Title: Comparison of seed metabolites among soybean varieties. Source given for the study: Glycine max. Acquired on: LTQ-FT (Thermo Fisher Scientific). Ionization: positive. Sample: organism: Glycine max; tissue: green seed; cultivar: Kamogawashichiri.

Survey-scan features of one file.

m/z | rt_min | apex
235.181 | 0.71 | 1.1e4
235.180 | 1.13 | 8.8e3
562.337 | 4.84 | 8.7e3
192.062 | 4.87 | 8.5e3
265.016 | 4.94 | 1.6e4
197.041 | 5.01 | 1.1e4
192.062 | 5.01 | 8.8e3
562.338 | 5.11 | 9.5e3
1101.699 | 5.29 | 1.1e4
1139.654 | 5.47 | 3.5e4
458.770 | 5.62 | 1.8e4
710.655 | 5.62 | 1.8e4
374.809 | 5.62 | 1.3e4
544.730 | 5.62 | 9.9e3
542.731 | 5.62 | 9.7e3
290.847 | 5.65 | 1.4e4
628.692 | 5.65 | 9.9e3
265.114 | 5.83 | 2.3e4
564.214 | 6.12 | 1.5e5
564.226 | 6.12 | 2.4e4
564.236 | 6.12 | 2.0e4
564.192 | 6.12 | 1.9e4
814.283 | 6.16 | 2.0e4
490.177 | 6.19 | 2.2e4
324.115 | 6.23 | 1.0e4
519.178 | 6.31 | 3.6e4
861.295 | 6.31 | 2.3e4
723.197 | 6.36 | 1.1e4
432.171 | 6.36 | 9.8e3
446.187 | 6.40 | 1.9e4
325.113 | 6.47 | 2.3e4
649.219 | 6.47 | 9.5e3
381.080 | 6.51 | 3.3e4
360.150 | 6.51 | 2.2e4
458.187 | 6.54 | 9.2e3
504.192 | 6.58 | 4.8e4
264.071 | 6.58 | 1.7e4
846.309 | 6.58 | 1.1e4
666.246 | 6.58 | 9.7e3
702.267 | 6.70 | 2.4e4
641.191 | 6.92 | 2.6e5
290.135 | 6.92 | 5.7e4
321.099 | 6.92 | 4.5e4
641.206 | 6.92 | 4.0e4
290.138 | 6.92 | 1.9e4
492.157 | 6.95 | 1.6e4
322.107 | 6.98 | 2.1e4
460.203 | 6.98 | 8.9e3
304.151 | 7.11 | 2.2e4
322.107 | 11.24 | 1.5e4
304.151 | 11.62 | 4.0e4
304.154 | 11.62 | 8.8e3
641.191 | 12.08 | 2.8e5
321.099 | 12.08 | 1.5e5
641.205 | 12.08 | 4.2e4
321.092 | 12.08 | 2.7e4
320.592 | 12.08 | 1.1e4
642.183 | 12.08 | 9.7e3
320.588 | 12.08 | 9.4e3
160.548 | 12.08 | 8.6e3
322.097 | 12.11 | 1.0e4
353.164 | 12.70 | 1.2e4
485.140 | 13.25 | 4.0e4
624.287 | 13.88 | 1.1e4
311.124 | 14.13 | 2.3e4
585.218 | 14.40 | 1.2e4
702.331 | 14.99 | 3.0e4
773.367 | 15.03 | 8.2e4
773.327 | 15.03 | 1.4e4
434.166 | 15.30 | 1.4e4
1118.724 | 15.99 | 1.0e4
649.296 | 16.25 | 1.6e5
205.097 | 16.25 | 6.9e4
649.268 | 16.25 | 2.4e4
205.094 | 16.25 | 1.0e4
324.642 | 16.25 | 8.5e3
649.314 | 16.29 | 1.9e4
205.099 | 16.29 | 1.6e4
649.328 | 16.29 | 1.4e4
205.094 | 16.29 | 1.2e4
205.100 | 16.29 | 9.2e3
409.188 | 16.29 | 9.2e3
205.097 | 16.32 | 7.6e4
378.035 | 16.56 | 8.4e3
568.260 | 16.61 | 1.1e4
565.176 | 16.65 | 6.4e4
235.180 | 16.70 | 8.7e3
435.129 | 16.74 | 1.1e4
295.129 | 17.02 | 1.0e4
433.134 | 17.14 | 4.6e4
235.180 | 17.36 | 8.9e3
235.180 | 17.82 | 8.9e3
406.207 | 17.94 | 7.8e4
777.354 | 17.94 | 6.3e4
759.343 | 17.94 | 1.6e4
406.196 | 17.94 | 1.4e4
794.339 | 17.94 | 1.1e4
389.184 | 17.94 | 9.3e3
794.381 | 17.97 | 7.9e4
227.128 | 17.97 | 3.0e4
